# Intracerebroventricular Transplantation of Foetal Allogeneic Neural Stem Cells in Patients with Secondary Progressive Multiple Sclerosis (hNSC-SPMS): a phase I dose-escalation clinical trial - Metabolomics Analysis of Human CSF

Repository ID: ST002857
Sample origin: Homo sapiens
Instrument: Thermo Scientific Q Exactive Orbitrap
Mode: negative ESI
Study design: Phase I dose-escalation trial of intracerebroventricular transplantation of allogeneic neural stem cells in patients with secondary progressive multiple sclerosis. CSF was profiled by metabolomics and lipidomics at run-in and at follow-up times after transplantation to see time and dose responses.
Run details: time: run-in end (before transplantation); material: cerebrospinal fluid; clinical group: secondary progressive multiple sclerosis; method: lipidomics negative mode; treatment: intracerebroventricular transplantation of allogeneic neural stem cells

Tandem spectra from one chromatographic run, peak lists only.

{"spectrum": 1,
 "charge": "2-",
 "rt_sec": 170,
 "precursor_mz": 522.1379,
 "mz_values": [59.0124, 60.0157, 89.0415, 90.0407, 208.9756, 281.0154, 282.0176, 282.9961, 283.9961, 299.0274, 300.0265, 339.0044, 340.0057, 340.9831, 341.9831, 342.9638, 343.9633, 371.0668, 372.0670, 399.9725, 415.0066, 416.0034, 431.0318, 432.0325, 446.0880, 450.0443, 462.1180, 506.0552],
 "intensity_values": [46, 6, 100, 9, 5, 11, 14, 16, 16, 11, 13, 7, 7, 45, 79, 6, 7, 18, 83, 13, 6, 29, 9, 51, 9, 7, 10, 9]}

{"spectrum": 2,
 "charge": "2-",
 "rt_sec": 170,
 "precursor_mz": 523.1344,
 "mz_values": [59.0124, 89.0414, 91.0383, 281.0171, 282.9945, 283.0197, 283.9963, 284.9937, 300.0270, 301.0266, 340.9797, 341.9815, 342.9836, 344.9623, 359.0099, 371.0658, 372.0680, 373.0642, 400.9680, 414.9991, 417.0002, 431.0330, 432.0305, 433.0300, 447.0839, 451.0312, 463.1149, 507.0509],
 "intensity_values": [48, 100, 11, 7, 12, 5, 6, 17, 6, 9, 31, 19, 87, 7, 5, 16, 15, 87, 12, 6, 32, 7, 6, 60, 14, 13, 15, 14]}

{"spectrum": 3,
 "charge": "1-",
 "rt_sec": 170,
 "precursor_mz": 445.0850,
 "mz_values": [89.0414, 282.9949, 339.0046, 355.0353, 357.0145, 445.0853],
 "intensity_values": [100, 13, 9, 43, 8, 41]}

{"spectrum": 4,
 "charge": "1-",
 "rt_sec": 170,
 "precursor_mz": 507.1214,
 "mz_values": [50.0083, 89.0414, 215.1264, 281.0163, 333.7129, 339.0036, 371.0213, 371.0660, 378.6969, 391.9560, 416.9857, 445.0855, 461.1178],
 "intensity_values": [4, 70, 6, 10, 5, 12, 4, 100, 5, 6, 11, 6, 17]}

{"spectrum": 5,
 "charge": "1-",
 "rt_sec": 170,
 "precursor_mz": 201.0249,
 "mz_values": [59.0124, 157.0351, 159.0144, 201.0251],
 "intensity_values": [100, 5, 4, 11]}

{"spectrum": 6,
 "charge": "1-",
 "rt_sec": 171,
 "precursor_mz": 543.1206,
 "mz_values": [53.9477, 89.0415, 94.9945, 98.0011, 129.9289, 212.9987, 239.8822, 277.3271, 281.0151, 282.9959, 339.0023, 355.0345, 371.0661, 445.0870, 461.1190, 466.7278],
 "intensity_values": [7, 64, 7, 7, 8, 8, 8, 10, 21, 9, 14, 8, 100, 11, 21, 9]}

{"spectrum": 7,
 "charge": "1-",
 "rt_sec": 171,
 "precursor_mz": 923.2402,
 "mz_values": [89.0414, 281.0161, 282.9961, 299.0265, 339.0037, 355.0356, 371.0663, 445.0853, 461.1162],
 "intensity_values": [48, 17, 8, 12, 10, 5, 100, 11, 33]}

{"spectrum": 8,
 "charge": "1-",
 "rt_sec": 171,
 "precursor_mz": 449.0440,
 "mz_values": [89.0414, 216.7609, 266.9669, 268.9431, 282.9942, 299.0279, 340.9823, 342.9605, 358.9908, 377.0048, 449.0415],
 "intensity_values": [37, 13, 19, 95, 19, 22, 21, 100, 82, 28, 88]}

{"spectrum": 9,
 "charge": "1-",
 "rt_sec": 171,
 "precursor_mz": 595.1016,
 "mz_values": [63.8984, 89.0414, 163.0612, 170.1514, 199.1811, 224.8710, 342.9628, 396.2379, 398.9696, 415.0017, 416.9869, 505.0517],
 "intensity_values": [5, 89, 7, 6, 7, 9, 14, 8, 17, 84, 10, 100]}

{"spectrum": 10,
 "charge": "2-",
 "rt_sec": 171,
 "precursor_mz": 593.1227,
 "mz_values": [57.5038, 64.8404, 89.0414, 95.6273, 102.3524, 115.2531, 119.2227, 121.3041, 122.6429, 126.0698, 155.2307, 163.0606, 199.7423, 303.1837, 326.2639, 340.9829, 348.6579, 414.9979, 431.0305, 446.2422, 446.9174, 473.0799, 593.1257],
 "intensity_values": [6, 6, 100, 6, 7, 7, 7, 7, 7, 7, 9, 12, 8, 7, 8, 31, 7, 12, 10, 8, 7, 8, 33]}

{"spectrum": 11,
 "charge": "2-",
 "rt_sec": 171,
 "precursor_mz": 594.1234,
 "mz_values": [51.4698, 52.2883, 53.7084, 62.8093, 78.1511, 79.6614, 83.8275, 89.0415, 97.1490, 103.2592, 117.8815, 163.0606, 270.6145, 356.4466, 414.0263, 594.1235],
 "intensity_values": [12, 11, 11, 13, 11, 13, 12, 100, 13, 12, 13, 14, 13, 14, 18, 28]}

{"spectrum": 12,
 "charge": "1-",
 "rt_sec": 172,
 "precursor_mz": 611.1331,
 "mz_values": [89.0415, 93.9548, 113.0614, 140.1500, 198.8672, 282.9965, 340.9825, 387.9188, 398.9715, 415.0019, 431.0339, 521.0851],
 "intensity_values": [54, 9, 11, 10, 10, 13, 84, 12, 13, 18, 50, 100]}

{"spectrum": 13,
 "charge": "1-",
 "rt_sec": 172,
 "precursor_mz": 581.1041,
 "mz_values": [59.0124, 62.8874, 70.0375, 89.0415, 89.9390, 97.9617, 228.2215, 282.9946, 299.0260, 340.9830, 421.0650, 431.0336, 490.9992, 521.0825, 554.3021],
 "intensity_values": [37, 9, 10, 42, 11, 10, 11, 27, 41, 64, 14, 37, 100, 63, 12]}

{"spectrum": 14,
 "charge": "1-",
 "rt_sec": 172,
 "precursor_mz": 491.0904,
 "mz_values": [57.0613, 98.0751, 128.8500, 152.9030, 268.9439, 301.0211, 342.9615, 358.9948, 449.0434],
 "intensity_values": [30, 37, 37, 40, 63, 40, 100, 56, 72]}

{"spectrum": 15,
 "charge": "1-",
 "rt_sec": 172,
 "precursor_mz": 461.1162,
 "mz_values": [89.0414, 264.9854, 281.0158, 282.9955, 339.0035, 355.0343, 357.0133, 371.0660, 445.0840, 461.1146],
 "intensity_values": [85, 3, 27, 8, 17, 9, 4, 100, 11, 3]}

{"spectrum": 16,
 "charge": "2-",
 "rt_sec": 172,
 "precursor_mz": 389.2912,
 "mz_values": [59.0124, 149.0088, 165.0399, 208.9759, 266.9641, 282.9953, 299.0266, 301.0053, 317.0377, 373.0454],
 "intensity_values": [16, 5, 5, 36, 9, 69, 100, 9, 3, 4]}

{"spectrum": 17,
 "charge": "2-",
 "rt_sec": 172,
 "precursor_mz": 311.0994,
 "mz_values": [60.7325, 67.0724, 67.1945, 71.9621, 72.6363, 89.0415, 149.0085, 155.1412, 166.0155, 215.7191, 221.0495, 279.0370, 311.0991],
 "intensity_values": [9, 10, 9, 11, 8, 89, 12, 10, 9, 11, 19, 17, 100]}

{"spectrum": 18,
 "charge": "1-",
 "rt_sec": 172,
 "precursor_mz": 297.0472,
 "mz_values": [78.0946, 149.0085, 223.0287, 264.9845, 281.0161, 282.9964, 297.0473],
 "intensity_values": [2, 73, 4, 48, 27, 5, 100]}

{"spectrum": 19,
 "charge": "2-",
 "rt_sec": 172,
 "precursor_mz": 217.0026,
 "mz_values": [59.0124, 132.9813, 174.9917, 217.0026],
 "intensity_values": [100, 3, 39, 16]}

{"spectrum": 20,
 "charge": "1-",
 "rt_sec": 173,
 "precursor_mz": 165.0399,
 "mz_values": [74.9893, 91.0206, 92.9999, 149.0085, 165.0399],
 "intensity_values": [6, 5, 6, 100, 15]}

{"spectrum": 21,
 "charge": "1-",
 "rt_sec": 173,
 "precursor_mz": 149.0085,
 "mz_values": [59.9658, 74.9893, 92.9999, 136.9726, 149.0085],
 "intensity_values": [1, 7, 7, 1, 100]}

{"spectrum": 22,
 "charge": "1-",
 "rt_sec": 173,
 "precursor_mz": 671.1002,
 "mz_values": [490.9999],
 "intensity_values": [100]}

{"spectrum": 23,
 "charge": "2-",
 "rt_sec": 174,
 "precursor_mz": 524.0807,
 "mz_values": [59.0124, 61.9869, 68.4404, 82.1664, 89.0414, 90.0407, 91.0381, 100.4249, 112.5699, 131.8089, 132.8582, 149.7014, 282.0196, 284.9903, 301.0234, 302.0259, 341.9842, 342.9798, 343.9797, 372.0670, 373.0636, 374.0645, 401.9685, 418.0039, 434.0313, 448.0829, 464.1158, 524.0824],
 "intensity_values": [57, 48, 7, 10, 100, 17, 15, 8, 8, 10, 8, 9, 9, 18, 14, 11, 25, 37, 53, 14, 30, 76, 12, 18, 46, 12, 15, 69]}

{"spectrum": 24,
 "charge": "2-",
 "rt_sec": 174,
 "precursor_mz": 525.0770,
 "mz_values": [59.0124, 61.9869, 68.0266, 89.0415, 91.0382, 106.9937, 274.3470, 277.7484, 342.9800, 344.9793, 373.0630, 375.0627, 435.0287, 525.0823, 549.6581],
 "intensity_values": [84, 71, 22, 92, 33, 24, 27, 27, 41, 45, 28, 100, 71, 88, 26]}

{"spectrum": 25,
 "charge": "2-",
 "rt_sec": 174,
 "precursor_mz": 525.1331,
 "mz_values": [54.2346, 56.8684, 59.0123, 61.9869, 65.4350, 73.6453, 81.1616, 89.0414, 90.6250, 91.0384, 165.5604, 211.2298, 342.9821, 344.9791, 373.0639, 375.0647, 433.0305, 435.0329],
 "intensity_values": [32, 26, 86, 90, 26, 25, 26, 100, 27, 60, 32, 28, 81, 54, 65, 82, 38, 39]}

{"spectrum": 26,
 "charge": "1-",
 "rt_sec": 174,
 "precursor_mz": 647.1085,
 "mz_values": [116.1165, 211.0558, 340.9821, 431.0352, 460.9836, 521.0815],
 "intensity_values": [26, 25, 40, 41, 30, 100]}

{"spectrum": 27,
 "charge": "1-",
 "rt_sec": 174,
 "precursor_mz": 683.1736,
 "mz_values": [66.0244, 72.0828, 89.0414, 191.8780, 225.9208, 340.9812, 382.4089, 593.1260],
 "intensity_values": [16, 16, 100, 18, 17, 21, 19, 72]}

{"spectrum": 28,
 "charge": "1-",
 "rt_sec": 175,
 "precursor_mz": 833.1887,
 "mz_values": [74.9460, 79.0532, 89.0412, 124.9034, 491.0001, 596.4319],
 "intensity_values": [29, 27, 67, 25, 100, 39]}

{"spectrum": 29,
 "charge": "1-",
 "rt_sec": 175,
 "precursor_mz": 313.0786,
 "mz_values": [74.9893, 91.0207, 92.9999],
 "intensity_values": [15, 100, 10]}

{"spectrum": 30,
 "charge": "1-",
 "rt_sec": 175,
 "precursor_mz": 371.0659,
 "mz_values": [89.0414, 149.0084, 223.0278, 264.9857, 281.0162, 282.9953, 339.0035, 371.0664],
 "intensity_values": [100, 3, 10, 4, 20, 5, 11, 19]}

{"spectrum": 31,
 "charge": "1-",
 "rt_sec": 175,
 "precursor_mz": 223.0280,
 "mz_values": [74.9892, 93.0000, 149.0083, 206.9962, 223.0280],
 "intensity_values": [5, 3, 3, 2, 100]}

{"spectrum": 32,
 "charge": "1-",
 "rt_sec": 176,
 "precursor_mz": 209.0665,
 "mz_values": [74.9896, 149.0086, 167.0196],
 "intensity_values": [4, 100, 5]}

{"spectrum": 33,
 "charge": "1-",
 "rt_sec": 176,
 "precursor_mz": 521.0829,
 "mz_values": [59.0124, 89.0414, 268.9434, 281.0161, 282.9945, 299.0273, 339.0052, 340.9828, 342.9618, 371.0661, 398.9698, 415.0018, 431.0327, 445.0838, 449.0437, 461.1160, 505.0530, 521.0828],
 "intensity_values": [28, 77, 4, 12, 22, 18, 6, 100, 10, 65, 13, 25, 43, 7, 6, 5, 7, 70]}

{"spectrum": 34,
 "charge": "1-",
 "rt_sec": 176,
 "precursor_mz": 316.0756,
 "mz_values": [74.9892, 75.9889, 76.9861, 90.9958, 91.0207, 92.0196, 92.0250, 92.9999, 93.0175, 93.0238, 93.9993, 94.9968],
 "intensity_values": [16, 6, 5, 3, 100, 33, 6, 12, 41, 7, 6, 4]}

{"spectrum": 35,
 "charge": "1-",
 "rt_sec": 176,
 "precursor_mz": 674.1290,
 "mz_values": [61.9869, 62.0552, 65.9450, 209.8106, 255.9931, 318.3963, 483.0158, 484.2162, 490.9931, 492.0007, 493.0003, 493.9975],
 "intensity_values": [100, 5, 5, 5, 6, 6, 7, 7, 7, 21, 29, 51]}

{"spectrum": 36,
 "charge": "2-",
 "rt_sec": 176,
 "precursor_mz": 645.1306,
 "mz_values": [57.9743, 67.9807, 69.0318, 78.0340, 85.8415, 91.4905, 101.6997, 110.4112, 117.2848, 579.9340, 663.5674],
 "intensity_values": [71, 86, 79, 76, 73, 89, 89, 84, 79, 94, 100]}

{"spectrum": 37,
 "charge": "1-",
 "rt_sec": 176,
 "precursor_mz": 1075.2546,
 "mz_values": [218.8916, 236.2525, 323.1741, 340.9820, 341.9810, 342.9811, 410.7818, 521.0817, 522.0812, 523.0826],
 "intensity_values": [24, 26, 29, 61, 28, 36, 26, 100, 56, 57]}

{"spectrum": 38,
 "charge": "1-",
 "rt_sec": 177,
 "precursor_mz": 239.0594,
 "mz_values": [91.0207, 223.0280],
 "intensity_values": [11, 100]}

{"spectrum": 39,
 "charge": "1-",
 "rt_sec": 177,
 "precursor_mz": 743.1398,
 "mz_values": [62.0737, 89.0415, 213.9290, 228.2609, 490.9999, 563.0411, 565.0227, 653.0920],
 "intensity_values": [8, 67, 8, 8, 100, 19, 11, 33]}

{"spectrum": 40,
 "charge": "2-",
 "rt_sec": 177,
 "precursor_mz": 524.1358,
 "mz_values": [59.0124, 61.9869, 62.8908, 85.4986, 89.0414, 90.0408, 91.0384, 212.6410, 282.9925, 284.9936, 285.9933, 340.9834, 341.9837, 342.9801, 343.9814, 345.9635, 372.0660, 373.0629, 374.0639, 401.9716, 417.0009, 417.9994, 433.0284, 434.0311, 509.1242, 548.0011],
 "intensity_values": [41, 43, 9, 10, 100, 17, 16, 12, 13, 18, 14, 13, 30, 67, 90, 15, 15, 29, 48, 19, 16, 36, 21, 67, 12, 12]}

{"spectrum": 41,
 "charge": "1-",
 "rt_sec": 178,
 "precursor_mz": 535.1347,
 "mz_values": [83.0892, 89.0415, 123.9502, 146.1691, 160.1068, 232.8157, 355.0342, 445.0853],
 "intensity_values": [13, 100, 14, 15, 17, 15, 39, 50]}

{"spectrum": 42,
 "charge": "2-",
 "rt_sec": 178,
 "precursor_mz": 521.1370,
 "mz_values": [59.0125, 89.0414, 149.0079, 266.9640, 268.9431, 281.0165, 282.9950, 299.0278, 339.0019, 340.9829, 342.9625, 371.0659, 398.9716, 415.0026, 431.0329, 449.0423, 461.1169, 505.0534],
 "intensity_values": [16, 62, 4, 4, 4, 7, 21, 7, 4, 100, 9, 29, 15, 26, 45, 7, 5, 6]}

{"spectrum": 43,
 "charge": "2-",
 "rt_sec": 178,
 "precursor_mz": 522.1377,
 "mz_values": [59.0124, 89.0414, 90.0408, 91.8741, 149.0085, 267.9637, 281.0142, 282.0161, 282.9940, 283.9950, 300.0282, 340.9827, 341.9830, 342.9627, 343.9627, 356.0306, 371.0647, 372.0667, 398.9715, 399.9705, 415.0018, 416.0026, 431.0331, 432.0332, 450.0446, 462.1209, 506.0541],
 "intensity_values": [13, 59, 8, 3, 4, 5, 4, 5, 13, 18, 4, 55, 100, 7, 9, 3, 8, 24, 5, 19, 7, 30, 14, 58, 10, 6, 9]}

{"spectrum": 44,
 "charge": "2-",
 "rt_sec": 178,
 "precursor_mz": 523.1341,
 "mz_values": [59.0123, 89.0414, 90.0406, 91.0382, 206.8781, 282.9947, 283.9956, 284.9942, 340.9813, 341.9838, 342.9818, 344.9598, 359.0123, 371.0654, 372.0648, 373.0628, 399.9684, 400.9688, 415.0026, 416.0027, 416.9981, 431.0308, 432.0337, 433.0316, 435.0096, 451.0426, 507.0505],
 "intensity_values": [14, 68, 4, 9, 3, 11, 9, 11, 36, 31, 100, 7, 4, 4, 4, 22, 4, 17, 5, 4, 33, 8, 6, 65, 5, 7, 12]}

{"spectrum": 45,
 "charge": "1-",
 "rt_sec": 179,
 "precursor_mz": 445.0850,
 "mz_values": [89.0414, 163.0609, 282.9957, 339.0023, 355.0349, 357.0135, 445.0852],
 "intensity_values": [100, 3, 14, 8, 39, 8, 42]}

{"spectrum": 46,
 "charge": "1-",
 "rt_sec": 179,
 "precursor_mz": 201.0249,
 "mz_values": [59.0124, 157.0347, 159.0142, 201.0251],
 "intensity_values": [100, 5, 5, 12]}

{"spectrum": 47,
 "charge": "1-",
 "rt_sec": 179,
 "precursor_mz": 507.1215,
 "mz_values": [78.9508, 89.0415, 95.9920, 220.0361, 371.0662],
 "intensity_values": [11, 59, 13, 13, 100]}

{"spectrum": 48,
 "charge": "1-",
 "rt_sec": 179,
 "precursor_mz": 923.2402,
 "mz_values": [73.0858, 89.0412, 125.0915, 183.9977, 236.1462, 278.1370, 281.0180, 282.9955, 339.0037, 371.0659, 445.0853, 461.1176, 477.3296, 525.1064, 898.1102],
 "intensity_values": [8, 45, 10, 10, 10, 11, 18, 10, 17, 100, 24, 32, 10, 11, 11]}

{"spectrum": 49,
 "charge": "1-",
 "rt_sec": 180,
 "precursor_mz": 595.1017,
 "mz_values": [60.0091, 86.9849, 89.0414, 168.8746, 282.9980, 342.9597, 415.0009, 473.2579, 476.4670, 505.0529],
 "intensity_values": [10, 10, 100, 11, 15, 18, 98, 13, 13, 87]}

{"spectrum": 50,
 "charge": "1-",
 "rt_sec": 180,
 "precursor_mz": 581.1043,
 "mz_values": [59.0125, 89.0414, 151.9354, 282.9947, 285.7798, 340.9828, 342.9637, 378.8643, 398.9726, 415.0015, 431.0329, 490.9998, 521.0823],
 "intensity_values": [7, 42, 8, 14, 9, 85, 15, 8, 10, 22, 53, 70, 100]}

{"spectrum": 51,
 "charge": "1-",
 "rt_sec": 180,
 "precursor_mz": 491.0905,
 "mz_values": [268.9435, 342.9620, 358.9918, 377.0036, 401.0426, 448.9866, 449.0418, 491.0895],
 "intensity_values": [47, 77, 81, 24, 25, 17, 100, 50]}
